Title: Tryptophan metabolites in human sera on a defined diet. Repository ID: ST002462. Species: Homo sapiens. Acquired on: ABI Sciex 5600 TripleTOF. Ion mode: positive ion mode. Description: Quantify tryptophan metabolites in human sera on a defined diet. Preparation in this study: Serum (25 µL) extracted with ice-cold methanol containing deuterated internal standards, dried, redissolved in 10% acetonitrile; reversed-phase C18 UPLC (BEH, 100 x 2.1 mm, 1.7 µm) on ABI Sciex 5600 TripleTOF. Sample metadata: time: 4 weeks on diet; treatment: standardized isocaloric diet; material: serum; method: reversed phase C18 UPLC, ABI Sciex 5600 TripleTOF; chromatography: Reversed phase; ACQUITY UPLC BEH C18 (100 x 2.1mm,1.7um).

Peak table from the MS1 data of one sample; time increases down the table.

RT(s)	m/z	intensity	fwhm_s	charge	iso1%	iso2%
876	380.302	3.1e2	18	-	-	-
876	370.244	2.8e2	11	-	-	-
876	359.344	2.8e2	14	-	-	-
876	385.284	2.7e2	34	-	-	-
876	361.316	2.7e2	25	-	-	-
876	255.228	2.5e2	16	-	-	-
876	333.284	2.2e2	30	-	-	-
876	403.331	1.9e2	14	-	-	-
876	403.366	1.7e2	18	-	-	-
876	269.277	1.6e2	28	-	-	-
876	385.231	1.5e2	23	-	-	-
876	315.267	1.2e2	14	-	-	-
879	489.426	9.6e2	21	-	-	-
879	319.264	5.9e2	14	-	-	-
879	490.428	5.4e2	21	-	-	-
879	371.208	4.8e2	28	-	-	-
879	301.250	4.0e2	32	-	-	-
879	349.279	3.2e2	37	-	-	-
879	295.230	3.1e2	21	-	-	-
879	311.295	2.9e2	11	-	-	-
879	236.194	2.9e2	28	-	-	-
879	437.249	2.7e2	16	-	-	-
879	370.401	2.6e2	46	-	-	-
879	365.276	2.5e2	14	-	-	-
879	95.093	2.4e2	41	-	-	-
879	303.268	2.4e2	18	-	-	-
879	411.304	2.3e2	14	-	-	-
879	397.238	1.9e2	18	-	-	-
879	375.335	1.9e2	18	-	-	-
879	362.291	1.9e2	16	-	-	-
879	270.311	1.5e2	48	-	-	-
879	473.427	1.5e2	18	-	-	-
879	409.390	1.3e2	16	-	-	-
879	313.271	1.2e2	11	-	-	-
881	67.033	8.5e2	14	-	-	-
881	420.342	6.9e2	14	-	-	-
881	228.222	6.9e2	18	-	-	-
881	223.194	5.2e2	16	-	-	-
881	98.969	4.8e2	11	-	-	-
881	55.045	4.3e2	14	-	-	-
881	114.101	3.8e2	46	-	-	-
881	226.206	3.8e2	18	-	-	-
881	339.300	2.3e2	21	-	-	-
881	123.110	2.1e2	37	-	-	-
881	251.156	1.4e2	16	-	-	-
881	188.074	1.3e2	44	-	-	-
883	307.300	8.8e2	16	-	-	-
883	350.276	6.2e2	14	-	-	-
883	429.315	6.0e2	16	-	-	-
883	469.385	5.8e2	28	-	-	-
883	471.411	3.5e2	21	-	-	-
883	473.416	2.7e2	41	-	-	-
883	421.381	2.5e2	37	-	-	-
883	275.195	2.2e2	30	-	-	-
883	483.367	2.2e2	18	-	-	-
883	379.326	1.8e2	25	-	-	-
883	311.186	1.4e2	37	-	-	-
883	215.150	1.3e2	39	-	-	-
886	447.404	1.0e3	28	-	-	-
886	213.208	5.6e2	11	-	-	-
886	431.837	4.5e2	18	-	-	-
886	342.321	4.1e2	53	-	-	-
886	256.258	3.5e2	16	-	-	-
886	435.364	3.4e2	23	-	-	-
886	267.227	3.4e2	18	-	-	-
886	428.857	3.1e2	11	-	-	-
886	349.302	2.3e2	14	-	-	-
886	397.328	2.2e2	23	-	-	-
886	465.504	1.9e2	14	-	-	-
886	280.196	1.7e2	9	-	-	-
886	295.296	1.5e2	16	-	-	-
886	363.333	1.5e2	11	-	-	-
888	421.308	4.8e2	11	-	-	-
888	311.218	4.6e2	16	-	-	-
888	343.174	3.9e2	30	-	-	-
888	445.385	3.8e2	44	-	-	-
888	417.354	3.3e2	53	-	-	-
888	355.329	3.1e2	16	-	-	-
888	373.280	1.8e2	21	-	-	-
888	316.218	9.8e1	28	-	-	-
890	387.300	9.9e2	9	-	-	-
890	329.286	6.4e2	14	-	-	-
890	491.326	6.2e2	9	-	-	-
890	217.130	4.8e2	48	-	-	-
890	383.344	4.2e2	11	-	-	-
890	225.210	3.4e2	9	-	-	-
890	427.271	3.3e2	11	-	-	-
890	409.822	2.5e2	14	-	-	-
890	220.204	2.5e2	25	-	-	-
890	316.263	2.0e2	16	-	-	-
890	394.347	1.7e2	39	-	-	-
890	366.317	1.4e2	21	-	-	-
892	494.423	8.3e2	18	-	-	-
892	233.217	1.5e2	14	-	-	-
895	385.307	9.2e2	7	-	-	-
895	493.400	6.4e2	18	2	45	-
895	283.258	6.2e2	11	-	-	-
895	149.147	4.8e2	14	-	-	-
895	349.227	3.1e2	55	-	-	-
895	321.244	3.1e2	41	-	-	-
895	444.388	2.6e2	34	-	-	-
895	498.397	2.5e2	21	-	-	-
895	427.312	2.3e2	14	-	-	-
895	479.395	2.2e2	16	-	-	-
895	295.188	1.7e2	71	-	-	-
895	372.216	1.6e2	32	-	-	-
895	410.316	1.5e2	18	-	-	-
897	473.208	9.4e2	14	-	-	-
897	395.151	3.4e2	11	-	-	-
899	125.107	9.5e2	11	-	-	-
899	368.266	8.0e2	14	-	-	-
899	222.171	7.9e2	16	-	-	-
899	124.099	6.8e2	48	-	-	-
899	108.090	6.2e2	30	-	-	-
899	80.055	5.8e2	44	-	-	-
899	186.078	5.6e2	46	-	-	-
899	53.016	5.3e2	46	-	-	-
899	327.292	4.4e2	21	-	-	-
899	124.976	4.0e2	46	-	-	-
899	69.049	2.9e2	41	-	-	-
899	173.097	2.9e2	46	-	-	-
899	61.044	2.9e2	32	-	-	-
899	150.143	2.8e2	46	-	-	-
899	341.311	2.8e2	18	-	-	-
899	136.125	2.7e2	69	-	-	-
899	471.888	2.5e2	18	-	-	-
899	135.130	2.4e2	25	-	-	-
899	255.225	2.4e2	21	-	-	-
899	239.117	2.1e2	53	-	-	-
899	130.062	1.9e2	46	-	-	-
899	90.515	1.7e2	23	-	-	-
899	342.823	1.6e2	32	-	-	-
899	121.112	1.3e2	32	-	-	-
899	164.161	9.8e1	21	-	-	-
902	343.328	8.5e2	41	1	18	-
902	294.278	8.2e2	9	-	-	-
902	479.898	6.4e2	18	2	59	-
902	363.297	4.1e2	18	-	-	-
902	313.307	3.9e2	25	-	-	-
902	365.287	3.2e2	11	-	-	-
902	341.136	3.1e2	94	-	-	-
902	351.346	2.0e2	39	-	-	-
902	237.138	1.9e2	32	-	-	-
902	315.257	1.9e2	18	-	-	-
902	405.321	1.7e2	23	-	-	-
902	181.105	1.6e2	11	-	-	-
902	389.387	1.3e2	23	-	-	-
904	452.370	9.6e2	16	-	-	-
904	279.266	9.0e2	18	1	23	-
904	453.376	7.9e2	14	-	-	-
904	423.401	6.6e2	9	-	-	-
904	280.297	6.4e2	25	-	-	-
904	436.399	5.6e2	23	-	-	-
904	261.178	5.4e2	48	-	-	-
904	405.387	5.3e2	14	-	-	-
904	459.309	4.5e2	44	1	36	-
904	362.313	4.4e2	14	-	-	-
904	240.265	3.3e2	21	-	-	-
904	350.316	3.2e2	11	-	-	-
904	429.304	2.9e2	37	-	-	-
904	253.245	2.8e2	14	-	-	-
904	395.378	2.2e2	78	-	-	-
904	273.199	1.7e2	23	-	-	-
904	282.313	1.7e2	44	-	-	-
904	419.301	1.6e2	14	-	-	-
904	306.198	1.5e2	18	-	-	-
904	213.135	1.4e2	25	-	-	-
904	387.410	1.4e2	14	-	-	-
904	267.151	9.1e1	23	-	-	-
906	451.363	9.1e2	23	-	-	-
906	179.146	7.3e2	11	-	-	-
906	208.154	7.2e2	9	-	-	-
906	341.346	6.6e2	9	-	-	-
906	433.348	5.4e2	7	-	-	-
906	185.136	2.0e2	32	-	-	-
906	459.401	1.9e2	23	-	-	-
906	243.240	1.8e2	12	-	-	-
906	292.263	1.3e2	14	-	-	-
906	479.366	1.1e2	9	-	-	-
909	281.697	8.6e2	12	-	-	-
909	490.419	1.8e2	21	-	-	-
909	368.347	1.5e2	18	-	-	-
909	253.210	1.2e2	16	-	-	-
911	460.363	9.1e2	14	2	52	-
911	489.389	9.0e2	7	-	-	-
911	295.262	8.7e2	12	-	-	-
911	429.385	3.9e2	21	-	-	-
911	395.320	3.6e2	16	-	-	-
911	195.123	3.3e2	51	-	-	-
911	365.182	3.0e2	28	-	-	-
911	470.691	3.0e2	16	-	-	-
911	456.014	2.9e2	14	-	-	-
911	331.265	2.9e2	18	-	-	-
911	221.178	2.9e2	18	-	-	-
911	375.298	2.6e2	37	-	-	-
911	356.340	2.1e2	37	-	-	-
911	220.137	1.9e2	71	-	-	-
911	357.325	1.6e2	16	-	-	-
911	280.198	1.5e2	16	-	-	-
911	159.154	1.5e2	9	-	-	-
